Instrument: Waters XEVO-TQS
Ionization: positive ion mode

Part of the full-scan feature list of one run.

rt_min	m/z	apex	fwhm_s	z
9.49	832.498	1.3e8	16	-
9.49	831.538	1.3e8	15	-
9.49	833.074	1.3e8	15	-
9.49	832.818	1.3e8	17	-
9.49	833.138	1.3e8	15	-
9.49	833.202	1.3e8	15	-
9.49	833.522	1.3e8	15	-
9.49	833.778	1.3e8	15	-
9.49	833.330	1.3e8	15	-
9.49	831.474	1.3e8	15	-
9.49	833.906	1.3e8	15	-
9.49	833.970	1.3e8	15	-
9.49	833.842	1.3e8	15	-
9.49	833.266	1.2e8	16	-
9.49	833.394	1.2e8	16	-
9.49	833.714	1.2e8	15	-
9.49	833.586	1.2e8	15	-
9.49	834.034	1.2e8	15	-
9.49	834.162	1.1e8	15	-
9.49	831.410	1.1e8	15	-
9.49	834.226	1.0e8	15	-
9.49	834.354	1.0e8	15	-
9.49	834.418	8.8e7	15	-
9.49	831.346	7.4e7	16	-
9.49	834.674	7.0e7	15	-
9.49	834.738	6.9e7	15	-
9.49	834.546	6.9e7	16	-
9.49	834.930	6.9e7	16	-
9.49	834.802	6.8e7	15	-
9.49	834.610	6.7e7	15	-
9.49	834.866	6.7e7	15	-
9.49	835.058	6.7e7	15	-
9.49	835.250	5.5e7	15	-
9.49	835.314	5.3e7	15	-
9.49	835.378	4.8e7	15	-
9.49	835.442	4.8e7	15	-
9.49	831.282	4.3e7	15	-
9.49	835.506	4.1e7	15	-
9.49	835.826	3.9e7	14	-
9.49	835.634	3.8e7	15	-
9.49	836.146	3.3e7	14	-
9.49	836.274	2.9e7	14	-
9.49	836.210	2.8e7	14	-
9.49	831.218	2.3e7	10	-
9.49	836.402	2.3e7	12	-
9.49	836.530	2.1e7	7	-
9.49	836.466	1.8e7	7	-
9.51	832.306	1.3e8	16	-
9.51	833.010	1.3e8	15	-
9.51	832.562	1.3e8	17	-
9.51	832.946	1.3e8	16	-
9.51	832.626	1.3e8	16	-
9.51	832.690	1.3e8	17	-
9.51	833.458	1.3e8	15	-
9.51	833.650	1.3e8	15	-
9.51	834.098	1.2e8	15	-
9.51	834.290	9.7e7	15	-
9.51	834.482	8.6e7	15	-
9.51	834.994	6.7e7	15	-
9.51	835.122	6.5e7	15	-
9.51	835.186	5.8e7	15	-
9.51	835.570	3.9e7	15	-
9.51	835.762	3.4e7	16	-
9.51	270.226	1.8e7	11	-
9.51	358.890	1.7e7	15	-
9.53	835.954	3.5e7	13	-
9.53	836.082	3.3e7	15	-
9.53	836.338	2.4e7	13	-
9.54	268.306	1.9e7	26	-
9.56	542.606	1.9e7	32	-
9.56	358.825	1.6e7	19	-
9.63	570.003	3.0e7	36	-
9.65	570.323	3.8e7	40	-
9.65	570.771	2.7e7	34	-
9.65	570.835	2.5e7	33	-
9.65	570.963	2.0e7	19	-
9.65	571.475	1.8e7	30	-
9.67	570.259	4.1e7	38	-
9.67	570.579	4.0e7	26	-
9.67	570.515	3.7e7	35	-
9.67	570.643	3.6e7	33	-
9.67	570.707	3.3e7	26	-
9.67	569.939	3.1e7	35	-
9.67	571.027	2.2e7	21	-
9.67	569.875	2.0e7	29	-
9.67	571.283	2.0e7	20	-
9.67	571.603	1.9e7	18	-
9.67	571.539	1.9e7	21	-
9.67	571.155	1.9e7	23	-
9.67	571.091	1.9e7	20	-
9.67	571.219	1.9e7	21	-
9.67	571.667	1.7e7	13	-
9.67	571.731	1.6e7	13	-
9.68	542.542	2.0e7	52	-
9.70	571.347	2.0e7	24	-
9.77	571.411	2.2e7	24	-
9.77	570.899	2.1e7	31	-
9.97	687.331	1.9e7	36	-
10.00	798.831	1.5e7	20	-
10.04	359.594	2.4e7	32	-
10.07	239.818	1.6e7	13	-
10.16	613.081	2.0e7	24	-
10.16	683.298	1.8e7	31	-
10.18	613.209	1.8e7	24	-
10.18	542.606	1.7e7	10	-
10.20	848.500	3.0e7	22	-
10.20	848.627	2.8e7	22	-
10.20	849.460	2.5e7	16	-
10.20	848.051	2.5e7	19	-
10.20	848.692	2.4e7	22	-
10.20	848.756	2.3e7	14	-
10.21	796.399	1.9e7	21	-
10.23	848.243	2.8e7	26	-
10.23	848.179	2.8e7	23	-
10.23	848.435	2.8e7	22	-
10.23	848.371	2.8e7	28	-
10.23	848.308	2.8e7	25	-
10.23	849.524	2.5e7	18	-
10.23	848.115	2.5e7	26	-
10.23	849.396	2.4e7	11	-
10.23	847.987	2.0e7	13	-
10.25	612.761	2.0e7	164	-
10.28	836.018	1.8e7	11	-
10.28	836.146	1.7e7	12	-
10.30	796.335	2.3e7	15	-
10.30	796.207	1.9e7	8	-
10.32	848.563	3.1e7	22	-
10.32	796.527	1.8e7	13	-
10.37	613.273	1.7e7	33	-
10.37	836.210	1.6e7	12	-
10.42	687.267	2.2e7	120	-
10.44	268.242	1.8e7	7	-
10.44	687.331	1.7e7	29	-
10.44	268.050	1.6e7	7	-
10.44	609.305	1.6e7	6	-
10.46	268.306	1.7e7	14	-
10.50	537.485	1.9e7	101	-
10.51	460.031	1.7e7	11	-
10.58	536.781	2.5e7	157	-
10.60	535.629	4.0e7	152	-
10.60	536.333	3.5e7	152	-
10.60	612.441	2.7e7	174	-
10.60	537.165	2.5e7	149	-
10.60	537.549	2.1e7	90	-
10.60	516.682	1.7e7	11	-
10.62	538.061	1.9e7	99	-
10.62	537.805	1.9e7	114	-
10.64	537.613	1.9e7	23	-
10.69	536.589	2.5e7	137	-
10.69	538.190	1.7e7	77	-
10.71	610.201	8.1e7	190	-
10.71	610.329	6.7e7	176	-
10.71	536.269	3.8e7	157	-
10.71	536.909	2.6e7	157	-
10.71	537.293	2.3e7	146	-
10.71	612.953	2.1e7	160	-
10.71	537.869	2.1e7	110	-
10.71	402.227	1.6e7	11	-
10.71	541.902	1.6e7	24	-
10.72	536.013	4.7e7	163	-
10.72	535.565	3.8e7	166	-
10.72	612.569	2.2e7	149	-
10.72	612.825	2.1e7	165	-
10.72	542.606	1.6e7	96	-
10.74	612.889	2.1e7	143	-
10.74	613.081	1.9e7	111	-
10.74	537.677	1.9e7	42	-
10.76	570.003	1.8e7	19	-
10.80	610.457	5.9e7	179	-
10.80	613.145	1.9e7	116	-
10.80	683.298	1.7e7	15	-
10.81	609.945	9.1e7	177	-
10.81	610.841	5.4e7	169	-
10.81	611.737	4.2e7	174	-
10.83	611.097	5.2e7	186	-
10.83	611.225	4.9e7	178	-
10.83	536.461	2.9e7	162	-
10.83	537.357	2.0e7	105	-
10.83	537.742	1.8e7	87	-
10.85	538.126	1.8e7	106	-
10.88	612.633	2.3e7	162	-
10.90	535.437	2.7e7	158	-
10.90	537.229	2.6e7	150	-
10.90	536.717	2.5e7	159	-
10.90	541.966	1.8e7	137	-
10.92	536.973	2.6e7	167	-
10.92	612.697	2.1e7	171	-
10.94	537.613	1.8e7	76	-
10.94	516.682	1.7e7	15	-
10.94	402.355	1.7e7	13	-
10.94	268.114	1.6e7	18	-
10.95	535.693	4.4e7	150	-
10.95	612.505	2.6e7	196	-
10.95	761.131	1.7e7	21	-
10.97	610.777	5.6e7	180	-
10.97	535.757	4.7e7	144	-
10.97	535.885	4.6e7	148	-
10.97	535.821	4.5e7	155	-
10.97	536.397	3.0e7	158	-
10.97	537.037	2.7e7	147	-
10.97	537.998	1.9e7	102	-
10.97	537.677	1.9e7	66	-
10.97	570.003	1.6e7	13	-
10.97	609.305	1.6e7	7	-
10.97	834.866	1.5e7	26	-
10.99	402.163	1.7e7	24	-
11.01	460.352	1.8e7	38	-
11.01	326.305	1.6e7	33	-
11.02	268.242	1.6e7	40	-
11.02	761.003	1.6e7	7	-
11.04	535.949	4.8e7	155	-
11.04	536.077	4.5e7	169	-
11.04	536.205	4.1e7	160	-
11.04	536.653	2.7e7	164	-
11.04	537.101	2.7e7	143	-
11.04	536.845	2.5e7	170	-
11.04	613.017	2.0e7	150	-
11.04	334.756	1.6e7	12	-
11.06	613.273	1.6e7	21	-
11.06	613.337	1.6e7	31	-
11.09	536.141	4.6e7	159	-
11.11	536.525	2.4e7	167	-
11.11	535.373	1.6e7	12	-
11.15	402.355	1.6e7	214	-
11.20	537.421	2.0e7	126	-
11.22	402.163	1.5e7	6	-
11.31	760.939	1.6e7	19	-
11.32	537.934	2.0e7	112	-
11.32	402.227	1.7e7	42	-
11.45	268.114	1.6e7	6	-
11.50	613.273	1.7e7	15	-
11.61	460.543	1.7e7	16	-
11.91	457.663	1.8e7	40	-
11.99	760.619	1.6e7	50	-
12.26	402.099	1.7e7	96	-
12.33	760.811	1.6e7	7	-
12.51	485.700	1.5e7	26	-
12.56	268.050	1.6e7	18	-
12.58	239.754	1.6e7	66	-
12.63	760.875	1.6e7	48	-
12.82	326.561	1.5e7	34	-
12.84	834.482	1.5e7	18	-
13.04	485.700	1.8e7	19	-
13.04	570.771	1.7e7	46	-
13.16	326.113	1.5e7	131	-
13.21	457.663	1.6e7	39	-
13.28	487.941	1.6e7	55	-
13.33	402.099	1.6e7	69	-
13.35	485.700	1.5e7	14	-
13.44	760.747	1.7e7	112	-
13.46	570.707	1.7e7	94	-
13.60	181.111	1.6e7	72	-
13.63	180.919	1.5e7	108	-
13.76	181.047	1.7e7	99	-
13.78	760.683	1.6e7	166	-
13.92	239.754	1.5e7	114	-
14.27	268.050	1.5e7	17	-
14.46	402.419	1.6e7	181	-
14.55	460.672	1.5e7	5	-
14.69	457.663	1.5e7	11	-
